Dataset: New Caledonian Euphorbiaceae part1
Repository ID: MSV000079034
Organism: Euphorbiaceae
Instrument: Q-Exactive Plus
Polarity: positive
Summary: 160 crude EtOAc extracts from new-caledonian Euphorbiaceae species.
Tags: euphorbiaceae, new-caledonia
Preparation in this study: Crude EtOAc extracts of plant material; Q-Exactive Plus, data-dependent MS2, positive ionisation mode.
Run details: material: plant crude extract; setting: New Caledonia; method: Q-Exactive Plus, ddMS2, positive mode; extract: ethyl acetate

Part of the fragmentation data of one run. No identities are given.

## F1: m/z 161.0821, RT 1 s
{"peak_list": [[54.035, 93], [68.050, 299], [69.045, 63], [75.889, 53], [80.050, 69], [92.050, 67], [93.045, 515], [95.061, 132], [96.045, 109], [108.056, 65], [111.056, 73], [117.914, 59], [119.061, 136], [120.056, 759], [121.063, 313], [134.072, 236], [161.082, 999]]}

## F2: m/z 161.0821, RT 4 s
{"peak_list": [[50.957, 50], [54.035, 93], [68.050, 312], [69.045, 64], [79.029, 51], [83.018, 49], [93.045, 747], [95.061, 126], [96.045, 234], [115.838, 61], [119.060, 113], [120.056, 734], [121.063, 351], [133.101, 60], [134.071, 100], [161.082, 999]]}

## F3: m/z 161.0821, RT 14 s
{"peak_list": [[54.034, 71], [68.050, 293], [79.029, 71], [92.050, 52], [93.045, 624], [95.061, 106], [96.045, 247], [105.070, 58], [107.061, 48], [111.055, 78], [119.061, 206], [120.056, 628], [121.064, 372], [134.071, 219], [143.052, 50], [161.082, 999]]}

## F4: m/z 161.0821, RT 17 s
{"peak_list": [[54.034, 72], [67.030, 41], [68.050, 309], [79.030, 62], [92.050, 62], [93.045, 744], [94.040, 47], [95.061, 202], [96.045, 218], [105.070, 78], [108.056, 51], [119.060, 96], [120.056, 794], [121.064, 327], [134.071, 193], [159.202, 52], [161.082, 999]]}

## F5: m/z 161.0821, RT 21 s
{"peak_list": [[54.034, 91], [68.050, 519], [69.045, 65], [79.030, 72], [92.049, 67], [93.045, 626], [95.061, 307], [96.045, 245], [105.070, 88], [111.056, 72], [119.061, 149], [120.056, 999], [121.063, 149], [134.071, 139], [161.082, 941]]}

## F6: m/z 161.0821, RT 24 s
{"peak_list": [[54.035, 105], [58.944, 50], [64.965, 88], [64.968, 136], [64.970, 95], [67.030, 54], [68.050, 463], [79.030, 144], [93.045, 691], [95.061, 120], [96.045, 327], [108.056, 79], [119.061, 279], [120.056, 999], [121.063, 295], [134.071, 242], [161.082, 995]]}

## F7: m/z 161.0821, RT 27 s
{"peak_list": [[54.034, 114], [67.030, 64], [68.050, 422], [69.045, 62], [79.030, 122], [92.050, 69], [93.045, 748], [94.053, 48], [95.061, 195], [96.045, 196], [107.060, 48], [111.056, 42], [119.061, 278], [120.056, 943], [121.064, 357], [133.101, 42], [134.071, 241], [161.082, 999]]}

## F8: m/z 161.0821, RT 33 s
{"peak_list": [[68.050, 297], [69.045, 71], [79.029, 98], [85.058, 62], [93.045, 536], [95.061, 117], [96.045, 282], [111.055, 79], [119.061, 107], [119.086, 65], [120.056, 617], [121.064, 219], [134.071, 103], [161.082, 999]]}

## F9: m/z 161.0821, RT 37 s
{"peak_list": [[54.034, 108], [66.034, 53], [68.050, 487], [69.045, 67], [79.030, 101], [92.050, 71], [93.045, 846], [94.040, 45], [95.061, 225], [96.045, 215], [108.055, 57], [111.055, 52], [119.060, 227], [120.056, 900], [121.064, 235], [134.071, 296], [161.082, 999]]}

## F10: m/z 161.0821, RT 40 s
{"peak_list": [[54.035, 191], [67.029, 69], [68.050, 385], [73.967, 45], [79.030, 79], [81.899, 42], [93.045, 831], [95.061, 241], [96.045, 175], [105.070, 57], [108.055, 49], [111.056, 68], [119.061, 261], [120.056, 999], [121.064, 238], [134.071, 220], [136.050, 59], [161.082, 958]]}

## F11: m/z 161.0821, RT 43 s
{"peak_list": [[54.035, 82], [68.050, 383], [69.045, 85], [79.030, 58], [92.050, 80], [93.045, 425], [95.061, 206], [96.045, 204], [111.056, 60], [119.061, 123], [120.056, 820], [121.063, 313], [134.071, 123], [144.997, 60], [161.082, 999]]}

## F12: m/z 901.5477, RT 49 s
{"peak_list": [[69.070, 50], [473.190, 37], [499.212, 237], [500.224, 42], [501.235, 47], [517.223, 228], [518.227, 56], [527.207, 56], [529.223, 254], [530.228, 41], [535.234, 58], [545.218, 999], [546.221, 181], [555.203, 81], [563.228, 45], [573.213, 267], [574.215, 47], [605.239, 123]]}

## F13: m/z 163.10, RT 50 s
{"peak_list": [[54.035, 30], [71.941, 137], [72.938, 273], [81.045, 24], [84.960, 198], [90.948, 112], [99.948, 27], [107.086, 34], [111.968, 29], [112.967, 274], [113.964, 999], [115.943, 22], [122.071, 22], [130.977, 50], [131.974, 273], [133.953, 24]]}

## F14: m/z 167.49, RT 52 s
{"peak_list": [[61.011, 190], [62.019, 88], [62.991, 147], [71.930, 96], [72.938, 95], [78.014, 281], [79.022, 538], [89.940, 70], [90.948, 157], [114.986, 104], [115.984, 89], [116.909, 178], [117.960, 63], [134.920, 999], [134.956, 118], [150.951, 167], [152.930, 286], [157.011, 194]]}

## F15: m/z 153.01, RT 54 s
{"peak_list": [[61.011, 267], [63.007, 245], [71.930, 114], [72.938, 149], [79.022, 552], [90.948, 105], [101.014, 362], [109.011, 633], [111.969, 146], [114.003, 107], [118.016, 117], [122.942, 200], [123.008, 999], [134.956, 78], [137.929, 100], [141.016, 177], [148.977, 98], [150.951, 120]]}

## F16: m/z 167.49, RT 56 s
{"peak_list": [[61.011, 210], [62.019, 54], [62.991, 144], [71.930, 98], [72.938, 97], [78.014, 277], [79.022, 535], [89.940, 63], [90.948, 167], [114.986, 83], [116.909, 175], [134.920, 999], [134.956, 106], [141.016, 62], [143.967, 70], [150.951, 155], [152.930, 318], [157.011, 364]]}

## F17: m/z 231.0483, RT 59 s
{"peak_list": [[61.011, 64], [85.980, 999], [114.091, 440], [131.118, 80], [148.970, 52], [152.952, 20], [213.161, 45], [214.144, 20], [231.048, 213]]}

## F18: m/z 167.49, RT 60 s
{"peak_list": [[61.011, 210], [62.991, 138], [71.930, 97], [72.938, 87], [78.014, 236], [79.022, 489], [89.940, 56], [90.948, 158], [107.086, 55], [116.909, 191], [134.920, 999], [134.956, 99], [139.000, 75], [141.016, 74], [143.967, 65], [150.951, 111], [152.930, 284], [157.011, 442]]}

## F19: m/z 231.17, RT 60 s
{"peak_list": [[55.055, 47], [83.050, 21], [85.980, 245], [101.060, 36], [114.092, 999], [115.095, 40], [131.118, 207], [213.160, 125], [214.144, 65]]}

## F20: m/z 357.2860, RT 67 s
{"peak_list": [[69.070, 28], [96.081, 172], [113.107, 47], [114.091, 955], [131.118, 341], [209.165, 231], [226.191, 82], [227.175, 999], [228.158, 20], [228.179, 46], [244.202, 596], [245.205, 27], [322.248, 122], [339.275, 155], [340.259, 321], [341.261, 32], [357.286, 474]]}

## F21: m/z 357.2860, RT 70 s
{"peak_list": [[61.011, 22], [96.081, 168], [113.108, 32], [114.091, 949], [115.095, 20], [131.118, 369], [209.164, 226], [226.191, 86], [227.175, 999], [244.202, 565], [322.248, 75], [339.274, 139], [340.259, 337], [357.286, 516]]}

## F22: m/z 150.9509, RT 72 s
{"peak_list": [[61.011, 999], [62.019, 28], [70.066, 25], [70.958, 25], [71.930, 27], [72.938, 175], [88.076, 36], [90.948, 95], [93.070, 30], [102.930, 78], [105.917, 70], [109.015, 48], [117.917, 38], [120.941, 382], [132.102, 117], [135.927, 206], [138.951, 170], [150.951, 336]]}

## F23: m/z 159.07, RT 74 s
{"peak_list": [[55.935, 905], [57.034, 96], [72.938, 141], [73.945, 78], [88.969, 139], [89.940, 55], [90.948, 201], [97.008, 85], [106.992, 170], [107.951, 173], [113.964, 99], [114.972, 125], [125.002, 233], [125.961, 113], [128.951, 999], [135.945, 526], [146.961, 348], [153.956, 220]]}

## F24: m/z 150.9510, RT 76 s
{"peak_list": [[61.011, 999], [70.958, 31], [72.938, 175], [88.076, 45], [90.948, 94], [93.070, 32], [95.086, 34], [102.930, 90], [105.917, 62], [109.015, 84], [109.065, 30], [117.917, 39], [120.941, 415], [123.081, 30], [132.102, 128], [135.927, 221], [138.951, 157], [150.951, 378]]}

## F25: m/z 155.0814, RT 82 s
{"peak_list": [[69.034, 213], [69.045, 177], [72.938, 171], [87.044, 594], [90.948, 56], [109.076, 151], [113.964, 299], [119.049, 23], [131.974, 81], [137.071, 999], [138.075, 30], [155.081, 113]]}

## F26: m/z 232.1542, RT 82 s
{"peak_list": [[55.055, 50], [69.070, 38], [96.081, 38], [101.060, 55], [114.091, 999], [115.076, 40], [115.095, 26], [132.102, 182], [214.144, 248]]}

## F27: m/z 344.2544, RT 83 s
{"peak_list": [[89.060, 87], [96.081, 67], [101.060, 28], [114.092, 999], [131.118, 192], [133.086, 32], [214.144, 44], [226.191, 26], [227.175, 362], [228.159, 125], [244.202, 128], [326.244, 143], [327.226, 121]]}

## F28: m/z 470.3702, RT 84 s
{"peak_list": [[96.081, 212], [113.108, 77], [114.092, 999], [131.118, 175], [209.165, 422], [226.191, 202], [227.175, 877], [228.160, 155], [244.202, 515], [322.248, 379], [339.275, 126], [340.259, 435], [357.286, 551], [358.291, 71], [435.331, 67], [452.360, 209], [453.344, 303], [470.370, 559]]}

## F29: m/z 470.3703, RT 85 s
{"peak_list": [[96.081, 203], [114.092, 999], [131.118, 199], [209.165, 404], [226.191, 163], [227.175, 764], [228.159, 115], [228.179, 181], [244.202, 418], [245.206, 121], [322.249, 261], [323.253, 115], [340.258, 326], [341.263, 134], [357.286, 359], [358.289, 154], [453.347, 164], [470.370, 278]]}

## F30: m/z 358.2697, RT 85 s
{"peak_list": [[69.070, 26], [96.081, 78], [113.107, 24], [114.091, 999], [131.118, 71], [132.102, 104], [209.165, 86], [227.175, 368], [228.159, 558], [229.163, 28], [245.186, 260], [322.250, 29], [340.259, 112], [341.243, 137], [358.270, 179]]}

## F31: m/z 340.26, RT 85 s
{"peak_list": [[69.070, 162], [79.055, 23], [96.081, 820], [97.065, 29], [113.108, 331], [114.091, 999], [115.076, 31], [134.956, 21], [150.951, 29], [209.165, 979], [210.167, 48], [224.896, 35], [226.191, 121], [226.893, 56], [227.175, 562], [228.159, 101], [322.249, 265], [340.258, 547]]}

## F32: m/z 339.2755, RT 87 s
{"peak_list": [[64.976, 23], [64.980, 18], [69.070, 11], [79.055, 6], [96.081, 105], [113.107, 24], [114.092, 260], [131.118, 11], [209.164, 74], [226.191, 37], [227.175, 108], [322.248, 7], [339.275, 999]]}

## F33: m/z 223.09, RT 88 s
{"peak_list": [[55.935, 112], [61.011, 102], [62.019, 999], [65.070, 71], [71.930, 127], [72.938, 61], [87.907, 50], [90.948, 82], [105.917, 54], [118.925, 63], [134.956, 48], [150.951, 50], [151.959, 57], [155.974, 92], [177.956, 52], [178.946, 72], [196.957, 47], [223.094, 115]]}

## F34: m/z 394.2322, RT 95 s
{"peak_list": [[60.056, 13], [60.059, 12], [181.902, 14], [266.184, 260], [376.220, 20], [394.232, 999]]}

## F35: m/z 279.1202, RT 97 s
{"peak_list": [[51.016, 21], [57.071, 24], [58.036, 20], [61.011, 99], [64.979, 174], [143.990, 32], [149.023, 417], [192.912, 26], [204.075, 164], [219.057, 51], [279.120, 999]]}

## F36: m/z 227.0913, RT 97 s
{"peak_list": [[55.018, 30], [73.029, 448], [95.049, 25], [114.091, 92], [123.044, 101], [140.047, 404], [155.070, 358], [165.007, 28], [167.003, 83], [181.049, 999], [181.085, 30], [182.053, 68], [203.938, 21], [209.081, 131], [210.083, 22]]}

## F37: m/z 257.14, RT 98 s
{"peak_list": [[57.034, 39], [61.011, 37], [72.938, 37], [89.940, 39], [90.948, 34], [101.950, 46], [105.070, 134], [133.065, 401], [134.956, 999], [137.060, 789], [150.951, 853], [152.966, 369], [165.091, 151], [168.962, 215], [178.946, 485], [196.957, 356], [197.974, 89], [234.953, 28]]}

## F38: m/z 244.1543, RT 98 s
{"peak_list": [[85.065, 782], [113.060, 497], [114.091, 999], [115.095, 44], [132.102, 198]]}

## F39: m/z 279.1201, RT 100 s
{"peak_list": [[61.011, 129], [63.913, 885], [138.000, 52], [149.023, 999], [219.057, 65], [279.121, 228]]}

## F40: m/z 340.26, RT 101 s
{"peak_list": [[63.959, 257], [69.070, 120], [79.055, 25], [96.081, 757], [97.065, 24], [113.107, 324], [114.091, 843], [150.951, 21], [168.962, 21], [209.165, 999], [210.149, 22], [210.167, 31], [226.191, 105], [226.893, 26], [227.175, 451], [228.160, 119], [322.248, 296], [340.259, 680]]}

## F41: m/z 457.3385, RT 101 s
{"peak_list": [[96.081, 110], [113.107, 34], [114.092, 999], [131.118, 128], [209.165, 62], [226.191, 31], [227.175, 402], [228.159, 160], [228.179, 27], [244.202, 151], [327.228, 79], [339.275, 36], [340.261, 110], [357.286, 78], [439.328, 126], [440.315, 88]]}

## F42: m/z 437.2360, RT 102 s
{"peak_list": [[64.062, 108], [121.872, 7], [127.843, 8], [149.024, 16], [341.152, 8], [437.235, 999]]}

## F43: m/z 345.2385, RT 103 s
{"peak_list": [[55.055, 32], [69.070, 31], [96.081, 60], [114.091, 999], [115.076, 43], [132.102, 183], [137.060, 41], [227.175, 89], [228.159, 543], [229.163, 39], [245.186, 145], [327.227, 233]]}

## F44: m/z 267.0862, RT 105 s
{"peak_list": [[81.034, 47], [85.029, 47], [95.050, 36], [97.029, 27], [105.034, 999], [109.029, 33], [123.044, 123], [181.049, 28], [193.049, 57]]}

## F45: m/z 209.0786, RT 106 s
{"peak_list": [[67.055, 32], [109.065, 48], [121.065, 49], [121.101, 62], [131.086, 39], [134.920, 110], [149.060, 55], [149.096, 107], [163.075, 46], [167.954, 63], [177.055, 34], [184.969, 41], [185.928, 363], [185.965, 182], [186.928, 113], [191.071, 35], [203.938, 999], [209.079, 116]]}

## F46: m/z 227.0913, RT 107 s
{"peak_list": [[91.054, 29], [93.070, 87], [103.054, 28], [121.065, 827], [122.068, 31], [123.044, 37], [140.047, 144], [149.060, 335], [155.070, 107], [159.055, 66], [167.004, 21], [177.054, 999], [178.058, 67], [181.086, 435], [182.089, 23], [209.080, 38]]}

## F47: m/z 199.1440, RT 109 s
{"peak_list": [[55.055, 62], [72.081, 999], [73.085, 29], [74.097, 101], [100.076, 178], [126.128, 566], [128.951, 43], [154.123, 115], [171.149, 243], [199.144, 221]]}

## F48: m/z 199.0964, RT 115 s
{"peak_list": [[69.034, 30], [74.097, 65], [97.065, 21], [100.076, 22], [125.023, 999], [125.060, 304], [125.096, 44], [126.027, 32], [127.075, 29], [153.091, 26], [155.070, 136], [174.985, 26], [181.086, 95], [199.095, 39]]}

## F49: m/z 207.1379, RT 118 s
{"peak_list": [[67.055, 133], [85.065, 140], [93.070, 88], [95.086, 999], [105.070, 127], [107.086, 217], [119.086, 321], [121.101, 170], [123.080, 744], [133.101, 92], [147.080, 93], [147.116, 202], [149.096, 404], [161.132, 268], [165.127, 157], [184.969, 250], [189.127, 209], [207.138, 315]]}

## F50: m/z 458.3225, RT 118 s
{"peak_list": [[91.080, 24], [96.081, 90], [114.091, 999], [132.102, 34], [209.165, 38], [210.148, 27], [227.175, 60], [228.159, 572], [245.185, 155], [285.165, 28], [327.228, 29], [328.196, 37], [340.258, 55], [341.242, 182], [358.268, 45], [388.822, 25], [413.220, 26], [440.310, 163]]}

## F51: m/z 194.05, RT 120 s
{"peak_list": [[133.028, 999], [134.032, 147], [137.060, 185], [138.063, 26], [149.060, 127], [165.054, 202], [166.058, 34], [178.026, 423], [179.029, 67], [194.053, 986]]}

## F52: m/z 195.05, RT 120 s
{"peak_list": [[118.925, 31], [133.028, 298], [134.032, 999], [135.033, 95], [137.060, 58], [138.063, 179], [145.028, 82], [149.060, 38], [150.063, 129], [165.054, 28], [166.058, 222], [167.060, 35], [173.019, 32], [177.055, 78], [178.026, 54], [179.029, 494], [180.031, 88]]}

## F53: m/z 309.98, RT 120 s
{"peak_list": [[149.023, 22], [164.047, 344], [177.018, 226], [192.042, 999], [193.048, 120], [214.034, 212], [221.960, 49], [223.039, 157], [239.972, 37], [250.964, 40], [268.974, 21], [280.041, 21], [281.023, 26], [299.034, 26]]}

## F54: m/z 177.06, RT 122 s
{"peak_list": [[68.998, 35], [89.039, 69], [117.034, 419], [121.029, 85], [122.036, 126], [134.012, 78], [135.044, 51], [143.018, 669], [145.028, 999], [146.032, 36], [149.023, 100], [149.060, 218], [150.031, 137], [152.023, 778], [153.959, 40], [161.029, 37], [163.039, 56], [165.031, 57]]}

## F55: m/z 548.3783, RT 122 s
{"peak_list": [[89.060, 60], [348.808, 13], [358.233, 12], [421.008, 11], [479.044, 12], [519.975, 12], [548.378, 999]]}

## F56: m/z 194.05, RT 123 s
{"peak_list": [[133.028, 999], [134.032, 131], [137.060, 187], [138.063, 28], [149.060, 115], [165.055, 176], [166.058, 37], [178.026, 435], [179.029, 57], [194.053, 945]]}

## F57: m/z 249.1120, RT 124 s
{"peak_list": [[129.070, 229], [131.086, 362], [143.085, 127], [157.065, 140], [159.080, 795], [161.096, 267], [170.072, 80], [171.080, 219], [173.060, 87], [187.075, 656], [189.091, 329], [199.075, 94], [204.078, 403], [216.078, 125], [218.093, 95], [221.116, 86], [231.101, 246], [249.112, 999]]}

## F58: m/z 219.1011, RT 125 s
{"peak_list": [[61.011, 91], [131.085, 305], [134.956, 401], [141.070, 210], [150.951, 352], [152.966, 92], [157.011, 76], [157.065, 207], [159.081, 377], [159.117, 177], [169.065, 72], [173.132, 77], [174.067, 549], [175.075, 308], [189.091, 999], [192.962, 289], [201.091, 414], [219.101, 811]]}

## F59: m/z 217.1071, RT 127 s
{"peak_list": [[55.055, 92], [83.050, 187], [83.086, 25], [85.065, 43], [87.044, 56], [89.024, 41], [89.060, 74], [101.060, 136], [111.044, 626], [112.048, 22], [127.075, 73], [129.055, 78], [155.070, 999], [156.073, 48], [157.011, 38], [173.081, 392], [199.096, 27], [217.107, 214]]}

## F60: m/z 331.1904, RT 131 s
{"peak_list": [[83.050, 38], [114.092, 258], [115.095, 142], [171.117, 138], [183.117, 136], [187.111, 33], [195.118, 46], [211.111, 132], [212.120, 35], [213.126, 216], [223.148, 41], [225.163, 502], [237.129, 35], [239.179, 35], [280.982, 39], [295.169, 36], [313.180, 999], [314.182, 112]]}
